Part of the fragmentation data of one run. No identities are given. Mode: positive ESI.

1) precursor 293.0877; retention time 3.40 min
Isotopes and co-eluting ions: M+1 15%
42.9706 127
49.9936 127
85.0329 127
122.0605 127
149.0273 127
159.0288 999
160.0371 509
161.0396 381
161.1448 127
165.1333 127
166.8607 127
170.7995 127
173.0383 254
195.0473 127

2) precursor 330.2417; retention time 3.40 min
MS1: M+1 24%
46.0664 51
58.0726 51
59.0620 101
60.0555 101
67.0541 152
69.0703 101
83.0872 51
85.0290 999
103.0395 101
109.1036 152
145.0533 101
151.1191 101
270.9124 101
286.1067 101

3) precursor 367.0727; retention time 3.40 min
85.0316 37
98.9790 91
99.0950 174
101.9511 37
137.0508 227
140.0116 37
174.9979 221
176.1450 73
216.0310 37
235.0215 999
244.1597 37
276.0533 170

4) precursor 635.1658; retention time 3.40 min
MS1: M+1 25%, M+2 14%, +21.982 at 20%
98.9804 45
137.0557 45
235.0237 999
276.0533 135
295.8562 90
311.0482 290
352.0752 135
367.0699 909
408.1036 90
439.1030 90
443.0876 323
484.1281 135
616.1955 90
635.1602 180

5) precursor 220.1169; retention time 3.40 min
130.0755 400
136.1211 200
137.9951 200
144.8468 200
145.0854 200
146.0638 200
156.0724 400
157.0818 999
161.0860 200
174.1066 200
175.8374 200
177.1368 200
185.0855 400
203.0914 200

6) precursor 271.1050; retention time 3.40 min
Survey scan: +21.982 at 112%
57.0352 35
110.0392 35
119.0332 24
137.0508 999
138.0496 427
139.0554 328

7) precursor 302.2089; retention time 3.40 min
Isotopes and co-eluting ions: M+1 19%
44.0533 46
46.9731 46
54.9895 46
62.0662 46
79.0498 46
81.0730 93
102.0945 999
123.1186 739
128.1178 93
137.0524 139
138.0562 185
139.0521 93
154.9385 93
260.9663 93

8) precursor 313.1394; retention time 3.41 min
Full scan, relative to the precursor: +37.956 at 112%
45.0448 72
91.0571 43
97.0340 29
102.0987 29
137.0508 999
181.0165 132

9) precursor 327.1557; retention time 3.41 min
42.0342 65
59.0620 999
98.9874 24
137.0491 65

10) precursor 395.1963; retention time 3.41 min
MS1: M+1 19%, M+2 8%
59.0631 76
85.0782 113
110.0746 45
127.1018 999
137.0475 21

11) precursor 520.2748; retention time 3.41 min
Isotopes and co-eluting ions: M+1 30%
65.9550 44
68.0533 89
80.9756 89
110.0760 133
127.1034 399
130.8926 44
137.0508 44
138.0529 44
144.1626 44
162.8387 44
175.9529 44
183.9801 44
252.1828 999
291.0222 89

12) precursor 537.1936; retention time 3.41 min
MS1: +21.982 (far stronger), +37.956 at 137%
137.0508 999
269.0997 41

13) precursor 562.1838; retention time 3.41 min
87.0495 33
89.0592 33
89.9181 33
100.8741 33
135.0231 33
137.0508 999
159.0324 132
269.0974 99
281.0540 66
291.0917 99
292.0852 295
293.0780 203
294.0870 299
507.5501 66

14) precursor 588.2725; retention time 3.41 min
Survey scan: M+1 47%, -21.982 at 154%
110.1114 36
125.1211 36
140.8810 36
142.0779 36
157.8348 36
174.1066 36
219.9568 36
244.8739 36
277.9901 36
291.0893 71
293.0876 36
489.1940 266
570.2711 71
588.2686 999

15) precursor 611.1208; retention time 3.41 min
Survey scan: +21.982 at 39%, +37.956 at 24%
221.0859 567
222.0880 378
246.1533 378
276.1397 567
307.0532 378
311.0383 945
343.0338 378
347.0173 756
355.0825 945
356.0922 756
393.2287 378
443.0936 999
479.0671 756
588.2891 756

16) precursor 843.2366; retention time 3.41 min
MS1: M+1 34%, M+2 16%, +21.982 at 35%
73.9348 68
127.1398 68
145.0144 68
162.8208 68
180.1799 68
188.0840 68
194.2376 68
200.1719 68
439.0912 137
443.0906 205
575.1377 137
638.0287 137
711.1960 205
843.2258 999

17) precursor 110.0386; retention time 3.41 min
40.9236 856
42.0351 856
42.9687 856
46.0415 856
47.0540 856
47.9004 856
50.9530 856
52.9894 856
54.9280 856
55.0333 999
67.0725 999
82.0464 999
83.0654 999
88.0752 999

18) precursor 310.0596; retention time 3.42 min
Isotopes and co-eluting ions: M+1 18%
40.9614 999
46.0272 200
57.0765 200
60.0620 200
70.0584 200
72.9688 200
105.0737 200
127.0795 200
127.8618 200
136.0587 200
137.0770 200
145.1124 200
152.0724 400
180.0704 599

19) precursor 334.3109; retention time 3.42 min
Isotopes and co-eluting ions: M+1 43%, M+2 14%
59.0642 333
67.0587 333
71.0203 333
72.0449 333
82.9322 333
83.0885 333
88.0251 333
93.0960 333
95.0821 333
98.9817 333
159.0287 666
280.2698 999
298.2782 666
316.3098 666

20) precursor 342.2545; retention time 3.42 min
50.0542 41
57.0320 41
65.0451 41
69.0761 41
70.0654 166
73.0781 324
74.0980 999
86.0962 125
98.9775 208
137.0507 475
229.1658 83
240.9923 363
259.0015 83
259.9455 83

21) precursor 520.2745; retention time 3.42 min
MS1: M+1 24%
45.9005 30
61.8925 30
70.0654 61
74.0980 30
75.0994 30
81.9421 30
89.0579 30
93.9863 30
111.9238 30
117.1500 30
145.1243 30
161.9253 30
240.9988 61
252.1804 999

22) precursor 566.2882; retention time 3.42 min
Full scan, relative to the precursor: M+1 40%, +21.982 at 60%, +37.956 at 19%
84.0430 271
120.0826 999
228.1414 271
229.1360 271
246.1597 271
252.1759 407
276.1489 543
298.0259 271
321.1496 271
332.9957 543
338.1730 407
376.1970 271
393.2200 271
430.1229 271

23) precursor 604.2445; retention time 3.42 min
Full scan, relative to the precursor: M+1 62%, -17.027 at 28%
47.9461 142
93.0282 142
110.1379 142
120.0796 283
125.0252 142
136.0620 142
152.1677 142
165.0808 142
223.1992 142
251.2595 142
254.9688 142
335.0891 283
566.3040 283
604.2458 999

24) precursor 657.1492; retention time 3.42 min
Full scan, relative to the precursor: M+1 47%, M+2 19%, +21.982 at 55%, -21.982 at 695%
60.0533 250
159.0429 250
257.0082 250
279.2285 250
291.0747 250
304.8922 250
321.2856 250
333.0316 250
346.1981 250
389.0426 749
465.0760 999
597.1296 999
604.2354 500
615.1280 500

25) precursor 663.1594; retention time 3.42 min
45.9072 200
86.9773 200
114.8659 200
173.1972 200
188.9541 200
201.0874 200
253.8637 200
286.7082 200
291.0747 999
334.0711 200
338.3333 400
347.0302 400
395.0643 599
607.4178 799

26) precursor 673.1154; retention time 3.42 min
45.0202 333
87.0481 999
89.0658 666
103.0038 333
124.9058 333
177.1086 333
192.7810 333
202.1511 333
236.1366 333
343.3251 666
395.0699 666
497.1208 666
541.0640 666
607.4109 999

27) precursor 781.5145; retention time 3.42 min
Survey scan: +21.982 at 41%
47.9753 250
54.9822 250
84.9214 250
164.0496 250
179.9798 250
182.1167 250
184.0753 250
217.9686 250
218.1512 250
227.2211 250
350.1132 500
673.3203 500
737.5390 500
781.5139 999

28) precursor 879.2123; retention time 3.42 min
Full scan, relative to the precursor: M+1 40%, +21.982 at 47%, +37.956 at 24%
164.2152 180
173.0493 180
238.0365 180
275.2854 180
310.9711 180
351.2132 180
406.7219 180
426.2232 180
426.9721 180
443.1021 180
461.2711 180
611.1157 999
781.5021 360
843.2659 360

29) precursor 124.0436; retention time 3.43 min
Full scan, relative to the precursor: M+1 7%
42.0360 152
53.0405 201
78.0359 929
79.0434 44
80.0525 999
82.9988 29
106.0324 95
124.0450 317

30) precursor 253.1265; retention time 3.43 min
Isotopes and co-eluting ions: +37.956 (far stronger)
52.0331 114
53.0374 114
70.0701 114
71.0891 114
78.0359 839
80.0525 999
81.0552 114
94.0163 114
95.0534 114
96.0783 114
98.9803 114
100.0584 114
106.0353 114
124.0450 342

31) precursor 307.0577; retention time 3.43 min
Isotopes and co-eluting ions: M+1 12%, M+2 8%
83.0526 65
98.9761 65
175.0089 999
183.0034 65
201.1353 55
201.9094 55
202.1910 55
203.0933 55
203.8792 55
204.9863 55
209.0039 55
225.0191 461
244.1310 65
307.0555 129

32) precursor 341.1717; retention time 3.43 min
46.0692 30
56.0545 61
58.0522 30
73.0781 999
98.9817 30
114.0420 30
154.9349 61
172.9458 61
175.0033 61
196.9498 122
214.9622 521
225.0064 61
240.0115 61
258.9834 91

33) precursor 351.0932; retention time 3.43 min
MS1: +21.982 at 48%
42.0360 89
73.0769 177
83.0680 89
85.1209 89
86.1014 89
137.0490 89
159.0340 177
175.0517 177
181.0202 177
187.0311 89
188.2208 89
214.9622 177
219.0426 999
258.9653 177

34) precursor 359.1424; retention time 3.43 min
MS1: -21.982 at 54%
65.9230 250
72.0807 250
73.0420 500
89.1162 250
90.1100 250
91.0530 500
98.9817 500
132.1109 250
137.0507 500
241.0097 500
256.9699 999
257.9825 999
259.0083 500
359.1403 999

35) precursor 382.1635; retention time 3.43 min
44.0505 36
59.0631 54
70.0349 36
97.0436 54
114.0675 999
137.0490 415
138.0561 36
182.0882 72
214.9643 36
258.9766 36
272.8123 36
280.9737 36

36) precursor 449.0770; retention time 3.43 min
40.9632 40
43.9200 40
47.0415 40
114.0705 80
117.0436 40
120.9389 40
137.0507 80
159.0323 999
174.9978 80
247.0204 120
257.0037 678
291.0795 361
317.0100 80
389.0509 160

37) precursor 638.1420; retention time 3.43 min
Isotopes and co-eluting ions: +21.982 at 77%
111.9312 320
131.8219 320
137.0523 160
138.1469 160
140.9176 160
237.9996 480
311.0381 320
328.7343 320
332.3882 320
375.2844 320
443.0814 320
506.0849 999
552.9229 320
638.1348 640

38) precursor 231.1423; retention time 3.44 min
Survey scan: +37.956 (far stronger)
59.0134 250
72.0819 500
86.0988 999
91.0557 250
98.9789 250
143.1250 250
144.1051 214
148.9002 250
154.9419 500
170.8893 250
189.2015 250
198.9527 250
209.2030 250
211.8396 250

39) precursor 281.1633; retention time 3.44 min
44.9665 157
55.0562 157
72.0819 786
76.9558 157
86.1014 157
98.9775 314
113.9324 157
119.9394 157
123.0764 157
129.8607 157
134.0629 157
136.0751 314
150.0325 471
198.9805 999

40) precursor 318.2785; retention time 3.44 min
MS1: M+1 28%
72.0831 196
98.9789 392
100.9785 98
106.0874 98
114.8734 98
117.8645 98
119.0898 98
126.0345 98
147.0880 196
172.9550 196
256.2765 196
256.9811 196
300.2572 392
318.2774 999

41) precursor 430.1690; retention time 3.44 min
42.0360 155
59.0620 155
137.0556 155
154.9156 77
162.0737 999
214.9951 155
216.9738 155
238.0039 155
257.0060 627
259.0241 155
307.0505 155
389.0564 155
393.1169 155
430.1665 387

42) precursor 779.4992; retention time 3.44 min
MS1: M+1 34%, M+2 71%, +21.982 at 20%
75.9016 108
162.0737 108
171.9362 54
176.9609 54
184.0810 354
187.0811 54
204.0316 54
241.1843 54
323.8855 54
324.2751 54
515.5852 108
701.5140 270
735.5251 108
779.5074 999

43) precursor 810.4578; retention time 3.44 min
163.9560 333
165.0338 333
171.0602 333
178.1237 333
183.9495 333
191.2425 333
195.0727 333
516.7602 666
569.8243 666
603.1511 666
625.5587 666
656.3582 666
738.2108 666
779.4917 999

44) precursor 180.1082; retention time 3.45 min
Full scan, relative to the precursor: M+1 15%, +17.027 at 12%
45.0362 177
56.9662 633
80.0525 177
93.0607 353
97.9956 177
108.0842 835
119.0791 177
122.0883 177
134.1036 265
135.1129 265
137.1082 177
164.0730 177
165.0862 265
180.1080 999

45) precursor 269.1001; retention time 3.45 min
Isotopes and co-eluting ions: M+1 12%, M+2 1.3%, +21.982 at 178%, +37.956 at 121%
137.0506 999

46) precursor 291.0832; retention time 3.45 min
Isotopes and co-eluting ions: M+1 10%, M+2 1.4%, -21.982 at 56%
137.0490 335
159.0322 999

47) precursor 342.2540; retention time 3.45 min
70.0666 298
73.0829 57
74.0967 195
86.0988 85
98.9789 184
111.0142 57
137.0474 203
159.0322 999
183.1574 57
198.9825 57
199.1847 57
214.9601 114
240.9966 286
259.0082 85

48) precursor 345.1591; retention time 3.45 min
46.9211 200
47.9295 200
82.9898 200
98.9803 599
104.9974 599
109.9300 200
115.0739 200
119.0530 200
130.9424 400
136.0800 999
137.0474 599
148.9465 400
218.9552 400
241.0053 400

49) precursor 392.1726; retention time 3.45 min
46.9192 85
70.9943 85
107.0551 85
121.0672 85
136.0636 170
137.0490 999
138.0627 85
140.0963 85
149.0306 340
150.0359 170
159.0340 85
169.0644 85
189.8031 85
219.0405 340

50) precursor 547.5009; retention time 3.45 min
125.0975 666
135.1129 333
136.1063 333
137.0539 666
138.0445 333
147.1101 333
150.1702 333
161.0198 333
305.1474 666
329.0503 666
330.9293 666
377.7413 666
451.9915 666
547.5000 999

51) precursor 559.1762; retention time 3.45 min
159.0322 304
291.0818 999

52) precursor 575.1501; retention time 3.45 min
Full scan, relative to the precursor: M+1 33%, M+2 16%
159.0322 96
175.0052 75
291.0818 496
307.0579 999
470.9285 26

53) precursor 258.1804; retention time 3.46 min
54.9843 45
56.9164 45
62.0054 45
69.0680 45
71.9520 90
85.0303 225
98.9776 999
99.9841 90
136.1557 45
144.1071 45
154.9421 90
156.9322 45
183.0379 45
185.9969 45

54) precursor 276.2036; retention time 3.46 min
46.0664 999
68.8929 250
74.0183 250
85.0316 250
86.1028 749
89.9341 250
94.0096 250
98.9790 500
99.9784 250
121.8573 250
132.0158 500
149.1080 250
150.0620 250
230.1287 500

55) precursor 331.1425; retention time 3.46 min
59.0534 99
60.0643 99
76.0059 99
85.0303 99
86.0102 99
98.9874 999
118.0876 99
119.8550 99
149.0737 99
152.0778 198
156.1287 99
176.9424 99
211.0327 99
270.9242 198

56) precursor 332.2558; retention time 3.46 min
43.0185 22
43.9014 22
67.9884 22
86.1002 66
98.9818 44
119.0900 44
135.1180 44
137.1068 44
154.1228 44
159.0325 999
195.0966 44
212.1243 44
229.1576 88
291.0823 44

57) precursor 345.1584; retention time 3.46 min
41.0685 122
88.9665 122
99.9841 122
104.9961 487
130.9313 243
136.0786 999
141.0329 243
159.0290 365
165.0576 122
174.9924 122
184.8372 122
242.0322 243
267.2196 243
328.0956 243

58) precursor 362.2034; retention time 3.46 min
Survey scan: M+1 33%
46.0664 250
59.0524 250
85.9060 500
91.8636 250
98.9790 250
105.0609 250
111.0573 250
112.9761 250
147.0882 500
154.9386 500
169.1396 500
170.8859 250
172.9460 999
260.9665 500

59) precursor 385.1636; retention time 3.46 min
59.0480 500
79.0248 500
117.0711 999
128.0877 500
137.0574 500
138.0448 500
149.8555 999
155.9391 500
158.9971 500
210.9653 500
211.9749 500
214.9584 500
222.2222 500
339.3141 999

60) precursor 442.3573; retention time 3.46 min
54.9614 39
81.9346 39
100.0515 39
145.9552 39
158.0999 39
159.0360 324
166.9879 39
174.0437 999
175.9568 39
203.1116 39
208.9209 39
231.7925 79
256.9748 79
291.0823 197

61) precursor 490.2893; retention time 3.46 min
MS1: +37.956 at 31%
88.0634 666
110.9241 333
112.1069 333
125.0411 333
140.8260 333
142.9067 333
159.0290 999
166.0449 333
168.1796 333
174.0419 666
198.8381 333
214.9811 333
231.2451 333
249.1436 666

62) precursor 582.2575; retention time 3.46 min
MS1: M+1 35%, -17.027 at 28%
44.0132 500
59.9478 500
83.9143 500
109.8963 500
117.0985 500
124.8777 500
174.8939 500
211.9156 500
252.0781 500
255.7440 500
261.1436 500
263.1209 500
268.1693 999
582.2546 999

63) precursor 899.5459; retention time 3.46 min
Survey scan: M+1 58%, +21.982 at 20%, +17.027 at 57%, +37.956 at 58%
107.0771 666
141.0363 333
152.1419 333
158.0257 333
162.1652 333
185.7995 333
186.8066 333
202.0015 333
212.0527 333
220.8416 333
222.1593 333
230.1202 333
362.3519 666
573.5013 999

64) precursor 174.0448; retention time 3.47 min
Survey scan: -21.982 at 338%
58.9271 200
70.0691 171
71.0738 400
72.0856 171
72.9389 171
74.9291 200
76.0978 171
77.0410 171
79.9872 200
87.9356 200
95.1015 200
130.0708 999
136.8683 200
137.9061 200

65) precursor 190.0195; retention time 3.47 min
40.0340 999
55.9325 500
69.0470 500
100.9772 500
109.0669 500
114.0407 500
118.0677 500
130.8927 500
145.0805 500
155.0681 999
156.0479 500
163.0577 500
172.0987 500
173.0514 500

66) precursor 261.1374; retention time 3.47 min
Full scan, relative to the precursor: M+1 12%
44.0524 236
76.0243 236
79.0523 236
85.0303 766
86.0076 354
93.0758 236
95.0919 236
98.9776 668
99.9813 354
113.0329 236
132.0158 999
137.0459 354
140.1115 354
198.0976 236

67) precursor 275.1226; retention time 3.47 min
70.0644 333
76.0218 333
81.0503 333
86.0102 999
93.0744 666
97.0133 999
98.9776 999
126.0631 666
150.0603 999
151.0570 666
152.0657 999
154.1280 666
192.9081 666
212.1182 666

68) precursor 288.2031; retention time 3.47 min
55.0750 38
59.0621 38
72.0844 76
86.0976 76
92.1062 38
94.0368 38
98.9748 76
102.9712 38
119.0348 76
123.0860 38
136.0639 999
137.0657 76
152.0622 76
228.9109 76

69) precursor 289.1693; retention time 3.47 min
56.0503 999
73.0121 500
83.0681 500
98.9776 500
127.8270 500
137.0986 500
146.9229 500
153.0638 500
154.1263 500
156.0760 500
159.0307 500
175.1263 999
209.1017 999
272.1423 999

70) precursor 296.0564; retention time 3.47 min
45.9282 89
46.0654 999
59.0513 89
85.0303 266
87.0456 89
89.0407 89
92.9619 89
104.0335 89
149.0308 354
149.1578 89
155.0646 89
165.1641 89
223.9918 177
228.9023 177

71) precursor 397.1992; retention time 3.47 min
84.0844 79
85.0809 40
129.1061 383
137.0476 999
256.9748 59

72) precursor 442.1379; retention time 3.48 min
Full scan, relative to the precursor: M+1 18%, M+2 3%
159.0343 367
174.0437 999
291.0799 256

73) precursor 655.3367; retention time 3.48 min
62.9039 99
119.9412 99
133.0869 199
146.1591 99
147.0217 99
154.0826 99
159.0414 199
174.0474 999
192.0074 99
272.3046 99
291.0871 199
333.9509 99
341.1417 99
655.3334 552

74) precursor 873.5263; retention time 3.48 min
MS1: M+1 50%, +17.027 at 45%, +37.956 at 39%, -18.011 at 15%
178.1221 500
198.8619 500
206.9127 500
258.9024 500
311.2740 999
341.0664 500
399.9459 500
421.5163 500
461.0093 500
477.1315 500
547.5042 999
578.9258 999
655.3478 999
852.4212 999

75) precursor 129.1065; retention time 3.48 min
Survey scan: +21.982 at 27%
41.0397 42
42.0251 42
53.0416 49
55.0615 97
56.0504 195
67.0622 49
68.0499 49
69.0517 49
81.0427 49
82.0568 195
83.0630 97
84.0831 999
111.0559 49
123.8574 49

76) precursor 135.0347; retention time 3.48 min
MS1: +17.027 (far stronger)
53.0140 666
55.0313 333
56.0514 666
57.0671 333
67.0415 333
71.9056 333
80.0312 333
82.0542 333
84.0831 333
93.0419 333
107.0495 999
110.0054 333
131.9384 333
133.0529 333

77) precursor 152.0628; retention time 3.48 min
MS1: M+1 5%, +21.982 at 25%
43.0296 49
55.0313 63
80.0262 32
82.0415 57
93.0107 24
107.0379 37
109.0567 30
110.0378 457
134.0501 37
135.0347 999
152.0605 118

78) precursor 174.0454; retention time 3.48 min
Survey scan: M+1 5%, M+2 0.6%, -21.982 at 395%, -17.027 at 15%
43.0250 27
53.0109 27
55.0292 80
68.0336 27
72.0785 27
74.9328 27
80.0275 27
82.0415 27
108.0829 53
110.0378 571
128.1148 53
130.0724 106
135.0364 999
152.0605 199

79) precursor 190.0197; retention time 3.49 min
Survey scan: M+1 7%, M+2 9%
49.0482 999
67.0392 999
69.0716 999
86.0403 999
116.0531 999
118.0647 999
120.8433 856
124.9955 856
129.0550 856
130.0612 999
130.8928 999
155.0594 999
172.9849 999
184.0585 999

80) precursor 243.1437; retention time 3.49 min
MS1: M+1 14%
44.0506 70
49.0305 70
53.9833 70
54.9844 70
56.0535 70
56.9652 70
60.0055 70
69.0727 70
84.0470 853
86.0976 999
98.9791 618
99.9813 140
100.9773 140
132.1031 140

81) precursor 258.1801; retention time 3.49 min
54.9823 27
60.0850 53
67.8807 27
69.0727 53
81.0478 27
84.0483 27
85.0303 545
98.9777 999
99.9827 53
116.9906 53
144.1054 53
154.9422 53
157.0238 53
258.1816 53

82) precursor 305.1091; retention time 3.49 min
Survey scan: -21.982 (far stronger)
61.0266 500
74.0122 500
85.0291 500
92.9471 500
94.9892 999
98.0779 500
98.9819 999
121.0782 500
126.9879 500
152.0605 999
153.0534 500
154.0618 999
162.9340 500
276.8972 999

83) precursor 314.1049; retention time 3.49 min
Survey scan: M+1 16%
97.0313 33
136.0656 77
137.0509 999

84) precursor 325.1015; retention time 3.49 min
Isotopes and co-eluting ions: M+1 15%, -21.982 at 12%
137.0493 38
174.0438 999

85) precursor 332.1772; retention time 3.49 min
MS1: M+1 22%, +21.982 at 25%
72.0821 196
86.0989 196
137.1052 196
159.0361 903
171.1561 196
174.0475 999
184.1424 196
195.0849 293
198.9829 196
212.1244 293
229.1428 196
272.0265 196
291.0824 196
298.1162 196

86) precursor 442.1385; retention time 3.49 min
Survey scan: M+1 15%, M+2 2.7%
159.0290 435
174.0456 999
291.0824 215

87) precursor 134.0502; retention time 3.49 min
41.0379 428
41.9414 428
44.0095 428
50.0702 428
55.0417 428
58.0202 428
60.0839 428
60.9805 428
62.0740 428
64.9274 999
66.0750 500
100.8657 500
105.9559 500
129.9378 500

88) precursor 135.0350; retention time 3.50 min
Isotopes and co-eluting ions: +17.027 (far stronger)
40.9974 428
43.0296 500
51.0244 428
53.0130 999
53.9379 428
62.9652 428
67.9722 428
75.0191 500
77.0349 500
79.0548 500
93.0501 500
107.0524 500
117.0453 500
120.0505 500

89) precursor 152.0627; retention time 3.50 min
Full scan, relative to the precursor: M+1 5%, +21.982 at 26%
43.0296 52
55.0302 50
80.0262 33
82.0415 47
107.0393 48
109.0538 31
110.0378 483
134.0485 31
135.0347 999
152.0623 115

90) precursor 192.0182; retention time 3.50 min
40.9632 84
55.0302 97
80.0275 42
82.0402 56
93.0094 28
107.0408 69
109.0508 42
110.0378 639
119.0532 28
134.0485 42
135.0364 999
152.0605 112
153.0499 28

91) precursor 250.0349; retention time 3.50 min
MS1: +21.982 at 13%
48.9793 30
65.9677 30
71.9604 60
92.9796 30
98.9763 781
99.0952 89
101.0620 60
116.9572 30
122.0032 60
147.0048 205
152.0605 204
172.0011 60
190.0088 999
208.0221 60

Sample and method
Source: Homo sapiens
Instrument: ABI Sciex 6600 TripleTOF
Study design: Untargeted metabolomics of MCF-7 breast cancer cells comparing control cells with YEATS4 knockdown cells. The study tests how this histone crotonylation reader affects fatty acid metabolism. Pooled QC samples were also run.
Sample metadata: genotype: YEATS6 knockdown; material: breast cancer cells; strain: MCF-7; chromatography: Reversed phase; ACQUITY UPLC BEH Amide (100 x 2.1mm,1.7um)
Project: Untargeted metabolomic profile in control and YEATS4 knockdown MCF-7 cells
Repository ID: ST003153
